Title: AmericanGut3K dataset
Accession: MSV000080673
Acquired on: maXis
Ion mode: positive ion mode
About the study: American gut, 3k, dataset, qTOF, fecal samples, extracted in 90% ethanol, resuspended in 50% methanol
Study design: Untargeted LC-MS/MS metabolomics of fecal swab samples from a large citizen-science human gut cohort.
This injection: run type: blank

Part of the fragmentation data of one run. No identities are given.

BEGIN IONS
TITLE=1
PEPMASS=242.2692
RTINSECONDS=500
85.1012 100
184.0061 47
186.0683 22
206.1603 24
226.0440 30
226.2138 31
END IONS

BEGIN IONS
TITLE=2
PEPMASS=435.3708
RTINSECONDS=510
98.9836 100
116.9908 9
151.0751 6
174.9276 3
177.9832 4
180.9799 4
194.9949 6
210.9901 3
213.0050 12
215.9778 3
216.9993 4
229.9855 3
232.0150 3
267.1736 18
272.3140 4
345.2325 3
387.7402 5
421.3608 5
433.2903 6
END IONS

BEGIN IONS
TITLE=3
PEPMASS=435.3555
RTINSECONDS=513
98.9832 100
116.9916 3
179.0023 2
196.1768 2
197.0106 4
267.1716 10
433.2355 2
433.2990 13
END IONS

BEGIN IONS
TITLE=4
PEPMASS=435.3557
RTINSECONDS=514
84.0865 5
98.9845 100
116.9918 18
135.0072 6
164.9798 7
167.0674 5
168.0792 6
180.9841 4
182.9335 5
186.2180 5
196.9747 5
197.0118 9
213.0126 5
231.0152 9
247.0151 5
267.1719 6
268.3021 7
347.2522 5
349.1697 5
393.7825 4
419.3543 4
433.2948 16
END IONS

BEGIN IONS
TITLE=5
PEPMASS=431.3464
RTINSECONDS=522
87.0443 14
93.0709 8
98.9837 15
103.0370 9
151.0730 12
152.1550 7
162.1001 7
163.1153 10
165.0870 24
167.0653 23
168.0749 15
179.0250 9
199.0803 10
201.9561 8
207.0967 18
234.0081 11
280.0631 10
361.2663 8
398.8026 8
429.2842 42
429.3676 35
431.3501 100
END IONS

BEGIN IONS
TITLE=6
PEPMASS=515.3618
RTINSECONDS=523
140.9584 32
169.0708 26
175.0146 40
254.0459 32
266.9976 42
290.8065 68
311.2872 37
455.2022 39
461.2740 60
500.2643 53
508.6615 26
512.4923 100
513.3580 26
END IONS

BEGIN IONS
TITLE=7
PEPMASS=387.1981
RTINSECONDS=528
125.1294 5
137.1297 5
225.0410 5
246.1962 6
299.0646 6
311.2755 5
339.3492 4
341.1913 12
348.2499 4
385.2446 8
385.2874 4
387.2011 100
END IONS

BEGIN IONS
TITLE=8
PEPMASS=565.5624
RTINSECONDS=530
81.0296 9
117.0896 17
212.0803 8
214.2194 10
227.1936 8
281.2887 17
282.2803 88
283.2784 11
299.3007 18
309.3374 11
310.3096 100
311.3127 19
327.3403 18
328.3405 11
337.3535 7
380.2515 9
421.4684 9
536.4804 8
562.3256 21
562.5220 7
563.3745 13
563.5372 8
END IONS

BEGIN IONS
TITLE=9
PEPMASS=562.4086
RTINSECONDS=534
87.0431 6
117.0908 4
186.0878 3
186.1256 3
216.0252 3
233.1810 5
253.1062 3
267.1810 3
281.2950 11
282.2788 79
283.2855 9
299.3060 14
309.3274 13
310.3086 100
310.9203 3
311.3140 6
327.3373 12
350.8090 3
500.0623 3
515.3279 4
559.3801 9
560.3790 10
END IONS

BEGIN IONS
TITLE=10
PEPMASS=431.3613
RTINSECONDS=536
83.0874 31
85.0988 20
98.9833 27
127.1438 17
137.0592 22
147.0880 18
149.0585 16
151.0762 34
163.1131 16
164.0844 16
165.0887 29
167.0703 100
168.0669 26
190.9069 20
191.0996 26
193.1198 19
196.1297 19
221.1154 27
275.1898 18
429.2474 19
429.2753 40
429.3085 35
END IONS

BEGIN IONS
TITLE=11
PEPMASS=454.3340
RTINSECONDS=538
85.0850 21
87.0450 17
187.0392 100
205.0427 44
237.1628 19
259.1042 17
284.8173 15
285.8170 16
365.1897 22
406.3250 24
434.2717 16
439.2557 16
451.3063 26
452.2852 19
452.4842 21
452.5197 53
454.3341 100
END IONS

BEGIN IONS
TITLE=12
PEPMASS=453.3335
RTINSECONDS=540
140.0587 6
173.1011 6
187.0375 42
187.9019 7
188.0440 11
205.0431 6
214.1493 5
239.1510 7
285.8043 6
286.8255 9
309.1400 5
324.1669 7
335.1937 5
443.2976 6
451.3345 4
451.7481 7
453.3316 100
END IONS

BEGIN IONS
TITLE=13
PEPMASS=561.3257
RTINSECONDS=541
177.1427 3
243.1548 2
281.2948 15
282.2790 100
283.2538 2
283.2823 5
299.3042 19
309.3283 12
310.3099 79
311.3081 3
312.3034 2
321.2092 2
327.3350 19
327.3775 2
483.3031 2
515.3273 3
516.3148 3
559.3761 26
559.4930 3
561.3242 22
END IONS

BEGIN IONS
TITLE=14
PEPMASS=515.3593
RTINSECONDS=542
99.0782 8
130.0926 9
139.9449 10
186.1195 19
268.8459 7
283.2646 24
299.0570 8
369.2151 8
390.7592 8
393.0804 7
431.3513 7
441.3242 7
461.2347 8
465.1915 7
469.3578 11
473.1870 11
496.3837 9
501.1384 8
512.5136 9
513.3390 13
513.4472 7
515.3525 100
END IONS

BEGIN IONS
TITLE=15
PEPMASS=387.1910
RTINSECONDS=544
111.0767 14
224.1680 24
285.0139 24
329.1828 14
339.3293 24
342.1909 16
385.0961 18
385.2553 100
385.3382 14
END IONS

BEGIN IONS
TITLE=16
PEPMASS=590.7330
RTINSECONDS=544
81.0320 11
137.0728 6
157.1045 5
175.1219 6
233.1742 5
252.1867 5
273.1833 5
297.1647 4
310.3113 20
338.3465 4
384.7341 6
421.2629 5
443.3283 5
542.1754 4
566.3807 5
587.4467 7
587.5474 100
588.3800 10
588.5577 42
588.6505 4
588.8884 6
590.7393 4
END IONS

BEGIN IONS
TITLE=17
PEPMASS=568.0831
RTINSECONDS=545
117.0921 5
146.1129 4
175.1310 4
281.2943 11
282.2793 100
283.2820 19
284.2827 4
299.3043 19
300.3074 5
309.3265 20
310.3106 97
311.3131 31
312.3156 6
327.3361 18
328.3385 3
565.5659 92
566.5703 46
END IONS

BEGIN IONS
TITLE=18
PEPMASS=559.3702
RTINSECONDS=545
87.0414 38
150.0969 37
190.9027 34
208.9211 46
223.0664 31
249.1060 34
267.1601 44
277.2187 46
282.2785 100
336.8495 34
337.1790 44
350.2623 49
367.3244 32
382.3437 32
397.7205 35
457.2704 66
458.2688 37
474.1917 43
515.3021 37
556.3455 47
556.4017 32
557.5362 53
END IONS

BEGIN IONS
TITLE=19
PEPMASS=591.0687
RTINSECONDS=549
117.0917 9
129.0851 8
197.1134 8
204.1522 14
223.0617 9
224.1595 8
310.3069 41
327.3395 13
339.3331 8
355.3398 9
388.2550 8
480.3391 7
572.2354 9
587.4950 8
587.5452 100
588.3823 12
588.4860 11
588.5521 70
588.8906 13
589.4010 9
589.4351 8
589.5544 37
END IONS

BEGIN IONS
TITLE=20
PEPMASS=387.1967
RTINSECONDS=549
97.0647 4
121.0940 8
295.3242 10
312.0393 5
327.1527 9
328.9714 9
331.2254 7
339.3432 5
341.1963 12
341.3445 7
383.2632 5
385.2671 14
387.1971 100
END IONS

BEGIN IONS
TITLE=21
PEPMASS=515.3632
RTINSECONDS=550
94.9348 6
111.9660 5
170.9163 10
179.0664 7
181.9448 10
187.1067 6
188.9031 12
218.1137 6
243.2875 5
292.8235 5
303.2987 5
315.2203 6
327.2027 7
411.2745 5
431.3458 16
486.3407 8
512.5001 13
512.5533 7
513.3325 9
513.3854 6
513.5301 6
515.3619 100
END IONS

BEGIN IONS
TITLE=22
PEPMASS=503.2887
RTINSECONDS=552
87.0412 34
117.0873 33
168.0780 43
169.1216 31
178.1167 23
192.0950 26
195.1337 28
236.0608 30
249.1498 37
256.2628 38
261.2562 24
284.2862 27
293.2999 26
298.3052 28
431.3598 57
432.3568 26
457.2764 100
458.2790 34
487.4292 26
500.2772 38
501.2517 32
501.4404 30
END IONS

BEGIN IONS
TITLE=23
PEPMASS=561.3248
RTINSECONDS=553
87.0428 2
108.0837 3
175.1281 4
184.0613 2
237.8441 3
246.9619 3
281.2911 7
282.2787 74
283.2874 6
299.3021 13
309.3292 11
310.3109 100
311.3109 4
327.3352 17
338.3267 2
379.2367 3
426.5054 2
431.3522 4
435.3826 4
515.3128 5
559.3803 35
561.3245 23
END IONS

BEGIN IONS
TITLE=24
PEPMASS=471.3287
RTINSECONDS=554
87.0431 10
90.9806 6
107.0787 9
127.0331 9
137.0085 8
140.0683 7
147.1150 10
217.1271 11
240.2316 8
243.1862 7
336.1090 8
342.2216 6
372.0383 8
392.3305 8
451.4650 9
469.1983 5
469.3798 6
469.4681 9
471.3301 100
END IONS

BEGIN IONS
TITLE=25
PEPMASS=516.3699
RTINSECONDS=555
153.0031 68
181.9497 84
189.1635 74
190.9027 65
191.8982 55
219.1692 87
240.1198 81
284.2762 74
313.2121 77
338.3264 81
345.3633 94
359.0336 100
367.1925 58
413.3463 68
431.3492 100
457.1931 81
471.3109 81
478.0104 52
478.4757 65
END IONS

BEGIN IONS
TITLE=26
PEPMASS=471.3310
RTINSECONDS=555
161.1348 6
163.0784 8
164.9795 9
184.8822 5
203.1212 10
216.8719 7
257.1725 7
342.7781 5
373.2040 8
419.2141 7
445.1130 7
468.5193 7
469.2369 6
469.3720 9
471.3274 100
END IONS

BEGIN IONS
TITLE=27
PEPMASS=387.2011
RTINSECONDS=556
157.0303 4
177.1599 5
205.9592 6
271.1086 3
313.1613 4
339.2061 6
339.3431 4
341.1909 10
385.2628 25
387.1969 100
END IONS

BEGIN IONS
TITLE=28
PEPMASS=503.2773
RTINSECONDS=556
133.0837 7
143.0723 5
145.0421 5
164.1081 7
184.8930 6
235.0525 7
303.2215 6
360.9781 11
370.2307 5
376.2266 8
442.7940 5
457.2676 6
458.3026 9
483.0235 5
500.4969 10
501.3423 21
503.2737 100
END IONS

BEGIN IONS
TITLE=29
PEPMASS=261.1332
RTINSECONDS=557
175.0578 7
261.1296 100
END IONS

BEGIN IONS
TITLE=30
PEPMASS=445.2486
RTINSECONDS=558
107.9596 24
111.0523 32
123.1154 24
167.0692 24
174.1484 24
176.0941 36
204.1118 17
206.0813 25
225.0420 33
265.1673 20
266.0676 22
342.2184 21
360.0260 16
399.2301 47
413.3361 24
428.2134 25
443.3265 100
443.3894 17
443.7320 24
END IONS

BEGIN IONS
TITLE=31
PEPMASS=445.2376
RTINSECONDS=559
107.9663 6
117.0687 7
125.9747 5
133.1066 7
165.0876 7
167.0565 6
177.0460 5
190.9045 9
204.1064 4
207.1694 6
284.8107 8
322.9922 7
353.2185 5
399.2362 15
401.2456 8
413.3361 7
443.2988 12
443.3354 27
445.2406 100
END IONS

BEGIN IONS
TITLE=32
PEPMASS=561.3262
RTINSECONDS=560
87.0421 11
89.0581 5
124.0857 10
155.8608 7
277.1857 6
282.2797 92
299.3092 16
309.3208 8
310.2116 7
310.3129 73
311.3110 7
327.3406 21
457.2369 7
458.2849 5
475.7968 5
515.3250 13
547.5560 5
558.4241 10
558.8291 6
559.3825 100
559.5251 42
561.3284 62
END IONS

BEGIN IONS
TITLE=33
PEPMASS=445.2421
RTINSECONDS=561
123.1152 6
203.1022 6
207.1512 4
208.9108 4
229.0384 8
239.1500 6
289.1502 5
291.1892 6
335.2280 5
341.1979 9
359.0179 4
372.2018 5
399.2367 15
400.2531 8
429.0953 4
443.1253 5
443.2997 16
443.3329 24
445.2416 100
END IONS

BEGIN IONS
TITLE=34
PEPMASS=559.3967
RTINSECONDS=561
87.0452 73
97.1011 58
123.0118 55
132.1035 44
149.0608 36
172.9778 50
190.8976 38
293.2089 77
301.0554 42
307.2747 36
373.0714 59
393.2083 50
457.3004 61
468.2967 38
511.4914 44
516.3031 50
521.5002 45
553.5586 39
556.4034 100
557.3618 42
557.4009 62
557.5522 38
END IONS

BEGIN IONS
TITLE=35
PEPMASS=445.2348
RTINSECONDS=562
145.1020 12
180.0604 12
183.0608 12
191.1122 9
222.0813 8
223.0585 11
265.2059 12
307.1867 11
383.2415 10
399.2070 15
399.2476 18
400.2358 9
443.2990 50
443.3323 100
END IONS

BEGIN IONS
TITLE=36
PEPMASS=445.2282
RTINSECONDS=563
107.9650 37
111.0839 27
133.0838 24
137.1340 14
225.0350 14
337.8092 17
353.2806 20
359.0203 18
366.2685 18
399.2271 41
399.2585 17
400.2276 37
401.1782 18
429.0839 28
442.0940 14
443.1416 16
443.2570 14
443.3307 100
END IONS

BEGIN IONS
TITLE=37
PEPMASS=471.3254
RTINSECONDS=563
129.0481 6
133.0815 6
138.9060 5
283.1647 5
299.2376 5
326.2227 7
424.3439 8
427.2778 5
431.3210 3
432.3646 5
453.3367 5
468.2362 3
468.3292 6
469.2333 10
469.3613 6
471.3271 100
END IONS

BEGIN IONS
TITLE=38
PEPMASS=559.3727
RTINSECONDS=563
87.0442 20
117.0889 6
124.0837 11
125.0901 6
175.1317 6
247.2457 5
282.2766 6
308.2822 5
312.2070 9
342.7177 6
359.1764 6
411.2793 7
427.2558 5
455.1523 5
515.3232 8
516.0692 7
555.3602 7
556.4347 6
557.3690 12
557.4306 7
557.4958 6
559.3797 100
END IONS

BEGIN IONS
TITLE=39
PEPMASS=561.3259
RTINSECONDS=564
99.0745 4
111.1134 6
141.0690 5
157.0891 4
260.1167 5
281.2858 14
282.2795 55
299.0071 4
310.3097 51
311.3087 10
327.3321 6
329.1857 5
431.2938 5
515.3185 8
541.4079 5
541.9706 4
558.2063 4
558.5599 5
559.3788 100
559.4638 4
559.5223 25
561.3276 82
END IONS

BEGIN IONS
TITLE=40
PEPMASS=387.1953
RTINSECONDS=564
321.3040 5
339.3491 5
341.1874 8
342.1999 3
368.9183 3
385.1763 4
385.2488 18
387.1972 100
END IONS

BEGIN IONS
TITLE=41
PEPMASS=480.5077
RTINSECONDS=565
79.0557 6
87.0445 10
149.1322 6
155.0859 5
198.9502 10
215.1625 7
225.2234 6
283.1131 6
290.8750 6
292.2727 8
315.0091 6
377.2317 6
421.2004 6
465.3849 7
480.5090 100
END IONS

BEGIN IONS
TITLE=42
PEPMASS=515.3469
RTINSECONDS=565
84.0779 41
161.0936 28
165.0899 34
181.9480 26
186.9488 54
190.8958 32
194.9716 20
208.9067 22
227.2039 35
233.2597 26
237.1541 22
256.2625 32
283.2621 48
284.2657 25
337.2515 25
390.8011 25
463.0613 21
470.0858 26
471.2773 23
512.5089 100
513.3440 33
513.5181 44
END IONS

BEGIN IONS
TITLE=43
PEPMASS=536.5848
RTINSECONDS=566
103.1299 5
177.1171 6
255.2555 4
256.2640 4
281.3020 9
282.2784 25
283.2877 7
284.2945 8
299.3024 7
300.0802 5
300.2955 5
310.3199 4
340.0529 7
354.3034 4
367.1661 4
380.1765 5
436.9210 6
477.2990 5
492.0185 5
495.9815 4
534.5466 4
536.5778 100
END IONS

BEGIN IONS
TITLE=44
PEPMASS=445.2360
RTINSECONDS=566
81.0678 7
107.0658 6
139.0764 4
149.0204 5
165.0888 7
184.8852 4
224.0611 5
249.0482 5
271.0761 5
274.9969 4
298.9863 5
299.0600 6
299.1640 9
341.1915 8
359.0221 4
371.2390 4
399.2253 15
403.2034 6
443.3032 26
443.3968 4
445.2415 100
END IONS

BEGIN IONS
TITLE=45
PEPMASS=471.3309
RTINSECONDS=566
81.0445 6
82.9464 6
85.1017 7
184.8896 6
213.1426 5
336.9808 6
376.2882 4
377.9885 5
379.8354 4
428.3505 6
430.9792 4
452.3647 4
464.7378 4
468.2689 4
468.4128 4
469.2058 4
469.3327 6
469.4457 5
471.3277 100
END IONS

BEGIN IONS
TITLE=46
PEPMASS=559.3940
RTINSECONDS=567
88.0481 88
124.0890 63
162.9967 71
221.1117 59
267.1546 63
293.2006 76
307.2254 68
323.1857 56
323.2990 56
342.3223 61
345.7689 56
373.2430 56
381.2205 71
402.2200 61
411.2658 95
457.2247 61
496.2465 73
515.3282 66
516.3156 100
540.2281 59
556.5275 85
557.3687 61
END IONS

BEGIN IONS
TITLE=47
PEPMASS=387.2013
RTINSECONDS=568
149.1293 6
165.1176 5
175.0567 7
183.0581 8
194.0425 9
225.0456 5
270.2269 10
295.1780 5
296.3206 8
339.3461 10
342.1986 5
371.2282 5
384.0943 6
385.2559 39
385.2867 15
385.3348 10
387.1971 100
END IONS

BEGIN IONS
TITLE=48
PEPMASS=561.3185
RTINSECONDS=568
98.9842 5
124.0872 4
143.1372 4
149.1345 7
160.9325 4
167.0638 5
212.2350 4
241.0816 4
267.1721 4
281.2758 5
282.2760 46
299.2055 5
309.3085 10
310.3143 22
417.3773 5
458.2678 4
469.3128 4
515.3207 7
515.3882 7
559.3807 100
559.5189 15
561.3264 72
END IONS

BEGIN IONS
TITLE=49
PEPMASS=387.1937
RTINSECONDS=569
133.0761 3
144.9363 8
166.1314 9
190.8716 5
266.0757 5
339.2986 5
340.3496 8
341.1982 9
342.1970 12
385.2578 31
387.1986 100
END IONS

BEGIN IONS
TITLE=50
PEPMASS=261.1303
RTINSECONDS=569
202.0549 8
220.1681 10
261.1316 100
END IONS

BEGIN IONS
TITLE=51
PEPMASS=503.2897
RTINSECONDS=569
80.9469 8
128.9531 4
191.0898 5
239.1280 5
250.9691 6
275.0549 7
318.2170 8
333.0450 5
343.2089 5
367.7943 5
399.2459 8
415.2322 5
455.1942 4
457.2773 31
465.0083 6
487.1036 6
500.4023 6
501.3078 8
501.3431 21
503.2858 100
END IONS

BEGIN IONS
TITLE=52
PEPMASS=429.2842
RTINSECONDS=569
90.9748 11
91.0615 10
136.0881 8
137.1337 6
147.0611 5
149.0327 5
149.0600 7
151.0744 6
165.0950 6
167.0724 15
177.0914 5
177.1658 11
184.8964 8
191.1074 9
193.0799 7
242.2776 9
263.1650 6
373.1717 8
409.1526 8
427.2320 6
427.3032 100
429.2803 57
END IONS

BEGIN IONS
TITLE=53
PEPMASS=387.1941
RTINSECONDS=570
80.9446 3
85.0471 2
111.1145 3
156.1351 2
167.0615 4
204.0448 3
207.0290 3
208.9144 2
219.9824 3
238.1483 3
328.9983 2
339.3533 3
341.1916 10
342.1901 2
372.2319 4
385.2103 4
385.2565 28
385.2940 14
387.1982 100
END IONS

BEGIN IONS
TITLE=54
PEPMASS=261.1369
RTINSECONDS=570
90.9750 100
120.0785 43
144.0589 96
203.1564 48
259.1207 48
END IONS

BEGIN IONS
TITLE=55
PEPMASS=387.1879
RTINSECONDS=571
95.0185 38
148.9318 30
184.8905 35
214.0587 41
223.0518 25
257.8862 51
260.7114 29
283.1552 36
329.2779 61
341.1972 83
344.7801 23
371.2277 62
385.1196 77
385.2454 100
385.2864 52
385.3384 38
END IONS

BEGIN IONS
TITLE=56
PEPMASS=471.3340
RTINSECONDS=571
176.0791 4
223.0634 3
256.9880 3
305.0996 3
325.0096 4
384.7377 4
413.1922 4
431.0309 5
432.9633 3
468.3430 6
469.1863 3
469.2462 3
469.3138 4
469.3882 4
471.3272 100
END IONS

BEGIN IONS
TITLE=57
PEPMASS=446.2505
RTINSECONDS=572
109.0989 22
140.0512 26
168.0642 32
341.1929 23
344.9330 30
353.2332 30
399.1986 20
399.2451 100
401.2343 29
407.1081 31
418.2501 27
443.3293 82
444.2377 30
444.3000 61
444.3488 27
444.4569 27
END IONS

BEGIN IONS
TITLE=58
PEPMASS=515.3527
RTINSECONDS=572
133.0838 4
158.1248 4
166.0925 3
217.1601 4
225.0732 4
231.0555 4
256.2721 5
284.8200 4
350.9489 3
378.9256 4
399.1597 3
417.3899 6
463.2172 3
469.3210 5
469.3652 4
473.2461 4
512.3159 3
512.4989 13
513.3436 5
513.4128 3
513.5064 6
515.3530 100
END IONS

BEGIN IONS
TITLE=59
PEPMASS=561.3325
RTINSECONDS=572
99.1170 5
138.0651 5
147.1153 6
190.9024 8
204.1354 9
222.1139 5
256.2582 5
282.2794 29
283.2865 6
299.3037 10
310.3074 16
339.8404 7
370.2200 6
429.3415 5
503.2798 5
503.4518 7
515.3201 13
517.3203 5
559.3824 96
559.4301 12
559.5245 37
561.3271 100
END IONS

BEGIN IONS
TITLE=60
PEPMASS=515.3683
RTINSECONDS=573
89.0601 47
104.0237 45
168.9205 42
174.0085 47
179.1000 40
180.8671 40
181.9509 40
190.9010 67
228.2210 53
271.8243 40
283.2618 45
284.2686 45
286.3198 38
331.2033 40
349.0952 62
425.2640 47
475.2992 44
507.9456 42
512.4960 58
512.5126 91
513.3430 73
513.5137 100
END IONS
